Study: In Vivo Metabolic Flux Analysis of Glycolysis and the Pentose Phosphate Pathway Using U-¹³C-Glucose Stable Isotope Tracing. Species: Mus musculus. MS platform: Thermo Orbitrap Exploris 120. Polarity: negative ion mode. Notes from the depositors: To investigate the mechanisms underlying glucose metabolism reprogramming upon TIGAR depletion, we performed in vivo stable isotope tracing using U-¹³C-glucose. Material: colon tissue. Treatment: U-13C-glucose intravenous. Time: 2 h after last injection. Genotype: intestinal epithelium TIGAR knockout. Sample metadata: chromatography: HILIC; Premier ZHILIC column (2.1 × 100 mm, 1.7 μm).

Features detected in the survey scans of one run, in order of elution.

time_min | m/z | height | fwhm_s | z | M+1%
4.42 | 158.939 | 5.9e5 | 11 | - | -
4.42 | 129.019 | 5.4e5 | 1 | - | -
4.42 | 168.989 | 3.9e5 | 2 | - | -
4.42 | 124.007 | 6.7e5 | 2 | - | -
4.42 | 290.945 | 3.4e5 | 5 | - | -
4.43 | 203.023 | 6.8e5 | 15 | - | -
4.43 | 87.009 | 3.2e5 | 6 | - | -
4.43 | 217.003 | 6.4e5 | 16 | - | -
4.44 | 75.009 | 7.2e5 | 2 | - | -
4.45 | 112.052 | 1.4e6 | 1 | - | -
4.45 | 179.056 | 1.3e6 | 1 | - | -
4.45 | 99.009 | 3.7e5 | 6 | - | -
4.46 | 74.025 | 9.0e5 | 1 | - | -
4.46 | 226.996 | 4.5e5 | 6 | 1 | 11
4.46 | 156.028 | 3.8e5 | 1 | - | -
4.46 | 75.009 | 1.0e6 | 2 | - | -
4.46 | 177.029 | 6.6e5 | 1 | - | -
4.46 | 215.033 | 2.5e5 | 2 | - | -
4.46 | 208.986 | 2.4e5 | 7 | - | -
4.46 | 179.056 | 2.1e6 | 2 | 1 | 7
4.46 | 239.077 | 4.5e5 | 3 | - | -
4.46 | 161.046 | 2.6e5 | 2 | - | -
4.46 | 187.109 | 2.2e5 | 2 | - | -
4.47 | 195.051 | 1.5e6 | 1 | - | -
4.47 | 113.024 | 8.4e5 | 1 | - | -
4.47 | 171.039 | 2.2e5 | 2 | - | -
4.47 | 173.009 | 8.0e5 | 7 | - | -
4.47 | 216.036 | 6.9e5 | 2 | - | -
4.47 | 156.028 | 6.9e5 | 1 | - | -
4.47 | 265.995 | 5.4e5 | 2 | - | -
4.47 | 281.249 | 5.2e5 | 82 | 1 | 23
4.47 | 250.985 | 5.1e5 | 3 | - | -
4.47 | 197.058 | 3.1e5 | 6 | - | -
4.47 | 208.974 | 3.0e5 | 2 | - | -
4.47 | 264.998 | 2.8e5 | 2 | - | -
4.47 | 190.963 | 2.7e5 | 3 | - | -
4.47 | 112.988 | 2.5e5 | 5 | - | -
4.47 | 249.987 | 2.5e5 | 2 | - | -
4.47 | 620.310 | 2.3e5 | 6 | - | -
4.47 | 187.098 | 2.2e5 | 3 | - | -
4.48 | 112.052 | 1.4e6 | 2 | - | -
4.48 | 142.999 | 9.3e5 | 2 | 1 | 8
4.48 | 85.029 | 8.2e5 | 2 | - | -
4.48 | 189.966 | 3.7e5 | 3 | - | -
4.48 | 204.976 | 2.9e5 | 2 | - | -
4.48 | 345.087 | 2.6e5 | 2 | - | -
4.48 | 361.013 | 2.4e5 | 2 | - | -
4.49 | 168.989 | 5.8e5 | 7 | - | -
4.49 | 291.963 | 2.2e5 | 4 | - | -
4.49 | 88.040 | 5.3e5 | 10 | - | -
4.49 | 176.031 | 4.8e5 | 2 | - | -
4.49 | 306.974 | 3.2e5 | 2 | - | -
4.49 | 257.015 | 2.8e5 | 3 | - | -
4.49 | 305.977 | 2.7e5 | 2 | - | -
4.49 | 238.929 | 2.4e5 | 4 | - | -
4.49 | 191.961 | 2.2e5 | 3 | - | -
4.50 | 85.029 | 1.7e6 | 1 | - | -
4.50 | 180.041 | 3.7e5 | 2 | - | -
4.50 | 395.021 | 3.4e5 | 2 | - | -
4.50 | 112.052 | 1.5e6 | 9 | - | -
4.50 | 127.051 | 1.2e6 | 1 | - | -
4.50 | 256.940 | 1.2e6 | 4 | - | -
4.50 | 152.996 | 3.6e5 | 2 | - | -
4.50 | 443.057 | 3.3e5 | 2 | - | -
4.50 | 510.183 | 2.2e5 | 2 | - | -
4.50 | 145.014 | 2.1e5 | 5 | - | -
4.51 | 359.043 | 1.9e6 | 2 | 1 | 17
4.51 | 274.950 | 1.9e6 | 4 | - | -
4.51 | 127.004 | 1.5e6 | 3 | - | -
4.51 | 72.993 | 1.2e6 | 3 | - | -
4.51 | 129.019 | 1.2e6 | 6 | - | -
4.51 | 99.009 | 9.3e5 | 6 | - | -
4.51 | 119.017 | 9.0e5 | 4 | - | -
4.51 | 83.014 | 5.8e5 | 4 | - | -
4.51 | 421.075 | 4.1e5 | 2 | - | -
4.51 | 111.009 | 3.3e5 | 8 | - | -
4.51 | 587.027 | 2.8e5 | 2 | - | -
4.51 | 541.090 | 2.5e5 | 3 | - | -
4.51 | 98.949 | 2.5e5 | 5 | - | -
4.51 | 253.002 | 2.3e5 | 2 | - | -
4.51 | 641.071 | 2.2e5 | 1 | - | -
4.51 | 101.024 | 2.0e6 | 2 | - | -
4.51 | 203.087 | 1.5e6 | 3 | - | -
4.51 | 147.069 | 1.3e6 | 1 | - | -
4.51 | 73.029 | 1.1e6 | 4 | - | -
4.51 | 179.038 | 8.0e5 | 2 | - | -
4.51 | 571.053 | 7.4e5 | 2 | 1 | 25
4.51 | 351.057 | 6.9e5 | 2 | - | -
4.51 | 147.030 | 6.3e5 | 8 | - | -
4.51 | 203.023 | 6.3e5 | 4 | - | -
4.51 | 389.013 | 5.6e5 | 2 | - | -
4.51 | 131.035 | 5.3e5 | 3 | - | -
4.51 | 180.042 | 4.9e5 | 1 | - | -
4.51 | 248.053 | 4.4e5 | 2 | - | -
4.51 | 234.992 | 4.3e5 | 5 | - | -
4.51 | 523.083 | 2.3e5 | 1 | - | -
4.51 | 407.974 | 2.3e5 | 2 | - | -
4.51 | 157.014 | 2.2e5 | 4 | - | -
4.51 | 201.071 | 1.1e6 | 4 | 1 | 19
4.51 | 174.017 | 8.4e5 | 6 | - | -
4.51 | 117.008 | 7.1e5 | 4 | - | -
4.51 | 358.046 | 3.9e5 | 2 | - | -
4.51 | 118.014 | 3.4e5 | 3 | - | -
4.51 | 377.014 | 3.3e5 | 3 | - | -
4.51 | 576.025 | 2.7e5 | 2 | - | -
4.51 | 189.004 | 2.3e5 | 2 | - | -
4.52 | 191.020 | 8.0e5 | 5 | - | -
4.52 | 72.017 | 5.8e5 | 3 | - | -
4.52 | 378.011 | 5.1e5 | 2 | - | -
4.52 | 245.972 | 3.6e5 | 5 | - | -
4.52 | 133.014 | 6.6e5 | 4 | - | -
4.53 | 343.076 | 1.0e6 | 3 | 1 | 24
4.53 | 198.061 | 4.5e5 | 6 | - | -
4.53 | 481.164 | 5.7e5 | 2 | 1 | 44
4.53 | 134.047 | 3.3e5 | 30 | - | -
4.53 | 493.120 | 2.7e5 | 2 | - | -
4.53 | 347.051 | 2.7e5 | 4 | - | -
4.54 | 109.041 | 8.9e5 | 3 | - | -
4.54 | 243.976 | 7.3e5 | 5 | - | -
4.54 | 459.170 | 2.7e5 | 2 | - | -
4.54 | 146.059 | 2.2e5 | 2 | - | -
4.54 | 173.009 | 1.4e6 | 1 | 1 | 9
4.54 | 128.035 | 1.4e6 | 3 | 1 | 18
4.54 | 329.087 | 4.8e5 | 3 | - | -
4.54 | 495.121 | 4.7e5 | 2 | - | -
4.54 | 257.078 | 2.5e5 | 2 | - | -
4.54 | 130.087 | 2.3e5 | 14 | - | -
4.55 | 315.120 | 1.7e6 | 2 | - | -
4.55 | 116.929 | 1.2e6 | 2 | - | -
4.55 | 148.072 | 8.8e5 | 3 | - | -
4.55 | 348.048 | 7.0e5 | 3 | - | -
4.55 | 494.117 | 6.9e5 | 2 | - | -
4.55 | 317.126 | 2.5e5 | 4 | - | -
4.55 | 142.999 | 1.7e6 | 2 | 1 | 8
4.55 | 316.123 | 6.7e5 | 3 | - | -
4.55 | 496.124 | 2.8e5 | 2 | - | -
4.55 | 227.052 | 2.7e5 | 5 | - | -
4.55 | 71.014 | 1.8e6 | 2 | - | -
4.55 | 173.009 | 1.0e6 | 2 | - | -
4.55 | 384.025 | 3.0e5 | 2 | 1 | 36
4.55 | 487.178 | 2.5e5 | 4 | - | -
4.55 | 226.996 | 2.5e5 | 5 | - | -
4.56 | 349.052 | 2.5e5 | 3 | - | -
4.56 | 203.023 | 6.4e5 | 10 | - | -
4.56 | 244.974 | 6.1e5 | 5 | - | -
4.56 | 230.039 | 4.2e5 | 3 | 1 | 18
4.56 | 220.930 | 2.4e5 | 3 | - | -
4.57 | 227.065 | 1.2e6 | 4 | 1 | 21
4.57 | 194.906 | 4.4e5 | 1 | - | -
4.57 | 168.989 | 3.9e5 | 1 | - | -
4.57 | 262.001 | 3.5e5 | 5 | 1 | 18
4.57 | 167.044 | 2.4e5 | 4 | - | -
4.57 | 117.929 | 2.6e5 | 3 | - | -
4.58 | 129.019 | 7.0e5 | 1 | - | -
4.58 | 194.906 | 5.6e5 | 1 | - | -
4.59 | 462.092 | 2.5e5 | 3 | - | -
4.59 | 165.040 | 1.0e6 | 2 | - | -
4.59 | 158.939 | 6.3e5 | 3 | - | -
4.60 | 361.091 | 1.1e6 | 2 | 1 | 25
4.60 | 784.150 | 9.0e5 | 3 | 1 | 37
4.60 | 191.984 | 5.3e5 | 7 | - | -
4.60 | 201.071 | 3.3e5 | 1 | - | -
4.60 | 388.110 | 2.5e5 | 2 | 1 | 24
4.60 | 471.183 | 1.1e6 | 2 | 1 | 42
4.60 | 129.019 | 9.3e5 | 1 | - | -
4.60 | 321.083 | 7.1e5 | 3 | 1 | 13
4.60 | 474.193 | 2.2e5 | 2 | 1 | 48
4.60 | 328.124 | 3.3e5 | 2 | - | -
4.60 | 331.134 | 2.4e5 | 2 | - | -
4.61 | 147.030 | 1.4e6 | 2 | - | -
4.61 | 75.009 | 8.1e5 | 2 | 1 | 6
4.61 | 152.996 | 4.7e5 | 1 | - | -
4.61 | 195.051 | 2.1e6 | 3 | 1 | 24
4.61 | 402.165 | 1.7e6 | 3 | 1 | 22
4.61 | 129.019 | 1.0e6 | 1 | - | -
4.61 | 147.069 | 6.1e5 | 3 | - | -
4.61 | 234.025 | 3.1e5 | 4 | - | -
4.62 | 116.929 | 6.7e5 | 4 | - | -
4.62 | 277.140 | 5.8e5 | 3 | 1 | 18
4.62 | 198.061 | 4.4e5 | 4 | - | -
4.62 | 175.072 | 2.7e5 | 2 | - | -
4.62 | 671.196 | 2.7e5 | 4 | - | -
4.62 | 191.020 | 1.4e6 | 1 | - | -
4.62 | 87.009 | 9.6e5 | 2 | - | -
4.62 | 124.007 | 4.1e5 | 8 | - | -
4.62 | 92.034 | 3.1e5 | 19 | - | -
4.62 | 265.033 | 2.8e5 | 3 | - | -
4.63 | 259.013 | 2.0e6 | 4 | 1 | 11
4.63 | 129.019 | 1.4e6 | 4 | - | -
4.63 | 201.071 | 7.0e5 | 4 | - | -
4.63 | 398.120 | 6.8e5 | 5 | - | -
4.63 | 655.224 | 6.6e5 | 4 | - | -
4.63 | 492.079 | 3.7e5 | 4 | - | -
4.63 | 118.051 | 3.6e5 | 4 | - | -
4.63 | 319.091 | 3.2e5 | 3 | - | -
4.63 | 197.058 | 3.2e5 | 6 | - | -
4.63 | 195.051 | 1.9e6 | 4 | - | -
4.63 | 257.043 | 5.7e5 | 3 | - | -
4.63 | 319.127 | 3.2e5 | 3 | - | -
4.63 | 331.128 | 2.4e5 | 3 | - | -
4.64 | 168.043 | 1.1e6 | 4 | - | -
4.64 | 104.035 | 9.9e5 | 1 | - | -
4.64 | 75.009 | 9.7e5 | 4 | - | -
4.64 | 78.959 | 8.4e5 | 3 | - | -
4.64 | 133.014 | 4.8e5 | 4 | - | -
4.64 | 243.077 | 4.6e5 | 3 | - | -
4.64 | 78.958 | 3.4e5 | 3 | - | -
4.64 | 346.127 | 2.8e5 | 2 | - | -
4.64 | 113.036 | 1.3e6 | 1 | 1 | 11
4.64 | 202.079 | 1.2e6 | 4 | 1 | 20
4.64 | 171.006 | 9.4e5 | 2 | 1 | 5
4.64 | 428.109 | 6.7e5 | 4 | 1 | 17
4.64 | 299.102 | 6.4e5 | 3 | - | -
4.64 | 203.087 | 5.3e5 | 5 | - | -
4.64 | 168.989 | 4.8e5 | 6 | - | -
4.64 | 359.019 | 2.7e5 | 5 | - | -
4.64 | 302.101 | 2.3e5 | 3 | - | -
4.64 | 256.095 | 2.3e5 | 3 | - | -
4.64 | 197.022 | 2.2e5 | 3 | - | -
4.64 | 292.072 | 2.2e5 | 4 | - | -
4.65 | 147.030 | 2.1e6 | 3 | - | -
4.65 | 388.149 | 1.5e6 | 3 | 1 | 16
4.65 | 305.135 | 9.6e5 | 4 | 1 | 17
4.65 | 152.996 | 8.7e5 | 3 | - | -
4.65 | 114.020 | 7.6e5 | 3 | - | -
4.65 | 499.183 | 2.3e5 | 3 | - | -
4.65 | 245.090 | 7.8e5 | 3 | - | -
4.65 | 912.326 | 4.8e5 | 4 | 1 | 33
4.65 | 433.055 | 4.5e5 | 5 | - | -
4.65 | 832.301 | 3.9e5 | 3 | - | -
4.65 | 630.137 | 3.4e5 | 4 | - | -
4.65 | 228.064 | 3.3e5 | 3 | - | -
4.65 | 173.093 | 3.2e5 | 3 | - | -
4.65 | 1027.403 | 2.6e5 | 3 | 1 | 36
4.65 | 113.036 | 1.2e6 | 2 | - | -
4.65 | 88.040 | 4.5e5 | 3 | 1 | 11
4.65 | 770.301 | 4.1e5 | 4 | - | -
4.65 | 287.994 | 4.0e5 | 4 | 1 | 21
4.65 | 245.114 | 3.6e5 | 4 | - | -
4.65 | 458.128 | 3.5e5 | 5 | 1 | 19
4.66 | 307.067 | 9.6e5 | 3 | 1 | 21
4.66 | 187.109 | 6.7e5 | 3 | - | -
4.66 | 246.987 | 2.6e5 | 7 | - | -
4.66 | 95.025 | 2.5e5 | 3 | - | -
4.66 | 875.344 | 2.2e5 | 2 | 1 | 27
4.66 | 72.009 | 2.8e5 | 4 | - | -
4.66 | 196.028 | 2.2e5 | 2 | - | -
4.67 | 258.071 | 1.8e6 | 3 | 1 | 16
4.67 | 272.086 | 7.3e5 | 3 | 1 | 22
4.67 | 191.067 | 2.6e5 | 2 | - | -
4.67 | 112.052 | 1.3e6 | 9 | - | -
4.67 | 285.082 | 2.5e5 | 4 | - | -
4.68 | 99.009 | 4.2e5 | 8 | - | -
4.68 | 265.995 | 4.7e5 | 3 | 1 | 18
4.69 | 186.038 | 3.6e5 | 2 | 1 | 12
4.69 | 293.006 | 2.2e5 | 3 | 1 | 14
4.69 | 371.038 | 2.2e5 | 2 | 1 | 28
4.69 | 220.974 | 3.2e5 | 7 | - | -
4.69 | 186.026 | 2.2e5 | 4 | - | -
4.70 | 446.152 | 3.1e5 | 4 | - | -
4.70 | 116.929 | 2.2e6 | 2 | - | -
4.70 | 158.939 | 5.5e5 | 7 | - | -
4.70 | 134.895 | 2.9e5 | 3 | - | -
4.71 | 194.906 | 7.0e5 | 1 | - | -
4.72 | 170.046 | 3.3e5 | 1 | - | -
4.72 | 124.007 | 4.1e5 | 2 | - | -
4.73 | 74.025 | 1.4e6 | 2 | - | -
4.73 | 377.086 | 5.9e5 | 2 | - | -
4.74 | 170.046 | 1.8e6 | 1 | - | -
4.74 | 177.040 | 7.0e5 | 1 | - | -
4.74 | 90.019 | 6.8e5 | 1 | - | -
4.74 | 341.030 | 1.1e6 | 2 | 1 | 10
4.74 | 173.093 | 7.5e5 | 3 | - | -
4.74 | 190.986 | 2.4e5 | 13 | - | -
4.74 | 526.108 | 2.3e5 | 2 | - | -
4.74 | 96.970 | 1.3e6 | 3 | - | -
4.74 | 172.053 | 7.5e5 | 2 | - | -
4.74 | 171.049 | 5.6e5 | 2 | - | -
4.74 | 114.934 | 3.4e5 | 4 | - | -
4.74 | 166.975 | 3.2e5 | 4 | - | -
4.74 | 408.162 | 2.8e5 | 2 | - | -
4.74 | 341.109 | 2.2e5 | 8 | - | -
4.75 | 90.019 | 1.4e6 | 1 | - | -
4.75 | 195.051 | 1.2e6 | 4 | 1 | 17
4.75 | 232.094 | 1.1e6 | 2 | - | -
4.75 | 113.036 | 1.1e6 | 3 | - | -
4.75 | 216.036 | 9.6e5 | 4 | 1 | 19
4.75 | 202.026 | 6.7e5 | 58 | 1 | 20
4.75 | 327.087 | 5.2e5 | 3 | - | -
4.75 | 221.086 | 4.9e5 | 2 | - | -
4.75 | 120.038 | 4.9e5 | 2 | - | -
4.75 | 72.993 | 4.7e5 | 4 | - | -
4.75 | 114.020 | 4.2e5 | 2 | - | -
4.75 | 145.014 | 4.0e5 | 3 | - | -
4.75 | 127.051 | 3.8e5 | 3 | - | -
4.75 | 173.056 | 3.6e5 | 2 | - | -
4.75 | 143.035 | 3.4e5 | 3 | - | -
4.75 | 102.028 | 3.4e5 | 3 | - | -
4.75 | 223.093 | 2.8e5 | 1 | - | -
4.75 | 149.034 | 2.8e5 | 4 | - | -
4.75 | 405.268 | 2.8e5 | 3 | - | -
4.75 | 128.035 | 2.5e5 | 3 | - | -
4.75 | 199.001 | 2.5e5 | 2 | - | -
4.75 | 126.905 | 2.3e5 | 2 | - | -
4.75 | 123.048 | 2.2e5 | 2 | - | -
4.75 | 126.003 | 2.2e5 | 2 | - | -
4.75 | 220.083 | 1.5e6 | 2 | - | -
4.75 | 98.061 | 6.8e5 | 2 | - | -
4.75 | 115.004 | 6.7e5 | 4 | - | -
4.75 | 118.051 | 6.6e5 | 2 | - | -
4.75 | 168.989 | 6.0e5 | 6 | - | -
4.75 | 293.098 | 5.8e5 | 2 | - | -
4.75 | 78.959 | 5.5e5 | 2 | - | -
4.75 | 317.129 | 5.4e5 | 2 | - | -
4.75 | 113.024 | 5.0e5 | 3 | - | -
4.75 | 184.073 | 4.9e5 | 3 | - | -
4.75 | 339.200 | 4.5e5 | 3 | - | -
4.75 | 366.109 | 4.3e5 | 3 | - | -
4.75 | 160.062 | 4.2e5 | 2 | - | -
4.75 | 166.054 | 3.9e5 | 2 | - | -
4.75 | 226.120 | 3.7e5 | 2 | - | -
4.75 | 293.176 | 3.5e5 | 3 | - | -
4.75 | 100.068 | 3.5e5 | 1 | - | -
4.75 | 152.047 | 3.4e5 | 4 | - | -
4.75 | 193.065 | 3.2e5 | 2 | - | -
4.75 | 160.033 | 3.1e5 | 3 | - | -
4.75 | 325.184 | 3.0e5 | 2 | - | -
4.75 | 100.040 | 3.0e5 | 1 | - | -
4.75 | 222.089 | 2.9e5 | 2 | - | -
4.75 | 484.998 | 2.6e5 | 3 | - | -
4.75 | 95.014 | 2.5e5 | 2 | - | -
4.75 | 437.009 | 2.3e5 | 4 | - | -
4.76 | 367.105 | 1.5e6 | 3 | 1 | 18
4.76 | 265.148 | 1.3e6 | 4 | - | -
4.76 | 201.071 | 1.3e6 | 3 | 1 | 19
4.76 | 72.009 | 4.3e5 | 3 | - | -
4.76 | 81.035 | 3.1e5 | 2 | - | -
4.76 | 411.936 | 2.9e5 | 3 | - | -
4.76 | 294.102 | 2.7e5 | 2 | - | -
4.76 | 293.180 | 2.6e5 | 4 | - | -
4.76 | 134.036 | 2.4e5 | 3 | - | -
4.76 | 295.105 | 2.3e5 | 1 | - | -
4.76 | 170.057 | 2.3e5 | 3 | - | -
4.76 | 606.750 | 2.3e5 | 2 | - | -
4.76 | 145.062 | 1.9e6 | 3 | 1 | 19
4.76 | 185.076 | 1.8e6 | 2 | - | -
4.76 | 178.072 | 1.5e6 | 2 | 1 | 17
4.76 | 237.091 | 1.4e6 | 3 | 1 | 10
4.76 | 73.029 | 1.3e6 | 3 | - | -
4.76 | 244.130 | 9.8e5 | 2 | - | -
4.76 | 183.069 | 8.4e5 | 2 | - | -
4.76 | 222.062 | 6.6e5 | 2 | - | -
4.76 | 182.064 | 4.6e5 | 2 | - | -
4.76 | 173.009 | 4.6e5 | 3 | - | -
4.76 | 438.006 | 4.3e5 | 3 | - | -
4.76 | 261.047 | 3.5e5 | 2 | - | -
4.76 | 284.099 | 3.5e5 | 3 | - | -
4.76 | 105.019 | 3.1e5 | 3 | - | -
4.76 | 154.062 | 2.8e5 | 2 | - | -
4.76 | 209.030 | 2.7e5 | 4 | - | -
4.76 | 193.035 | 2.6e5 | 3 | - | -
4.76 | 167.066 | 2.4e5 | 3 | - | -
4.76 | 164.056 | 2.4e5 | 2 | - | -
4.76 | 221.012 | 2.3e5 | 3 | - | -
4.76 | 146.082 | 2.2e5 | 3 | - | -
4.77 | 97.029 | 1.1e6 | 3 | - | -
4.77 | 298.024 | 7.2e5 | 3 | - | -
4.77 | 294.997 | 4.5e5 | 3 | - | -
4.77 | 472.954 | 3.0e5 | 3 | - | -
4.77 | 377.998 | 2.2e5 | 3 | - | -
4.77 | 481.000 | 2.1e5 | 4 | - | -
4.77 | 95.025 | 2.1e5 | 2 | - | -
4.77 | 90.019 | 5.3e5 | 1 | - | -
4.77 | 133.014 | 5.2e5 | 4 | - | -
4.77 | 225.062 | 3.4e5 | 3 | - | -
4.77 | 412.933 | 2.8e5 | 3 | - | -
4.77 | 523.226 | 2.7e5 | 2 | - | -
4.77 | 486.999 | 2.7e5 | 3 | - | -
4.77 | 266.151 | 2.6e5 | 3 | - | -
4.78 | 75.009 | 2.1e6 | 4 | - | -
4.78 | 152.996 | 5.9e5 | 3 | - | -
4.78 | 283.029 | 5.4e5 | 3 | - | -
4.78 | 103.004 | 4.0e5 | 4 | - | -
4.78 | 218.958 | 2.6e5 | 29 | - | -
4.78 | 118.023 | 2.5e5 | 3 | - | -
4.78 | 296.993 | 2.2e5 | 3 | - | -
4.78 | 377.985 | 3.0e5 | 4 | - | -
4.78 | 250.123 | 3.0e5 | 2 | - | -
4.78 | 84.017 | 2.7e5 | 3 | - | -
4.78 | 317.977 | 2.2e5 | 13 | - | -
4.79 | 274.177 | 1.2e6 | 2 | 1 | 18
4.79 | 213.049 | 2.1e5 | 1 | - | -
4.79 | 236.971 | 1.5e6 | 26 | - | -
4.79 | 158.939 | 6.1e5 | 3 | - | -
4.79 | 261.029 | 5.9e5 | 2 | - | -
4.79 | 241.012 | 2.2e5 | 2 | - | -
4.79 | 83.014 | 1.4e6 | 2 | - | -
4.79 | 117.020 | 1.1e6 | 2 | - | -
4.79 | 278.981 | 7.5e5 | 6 | - | -
4.80 | 191.984 | 6.8e5 | 3 | - | -
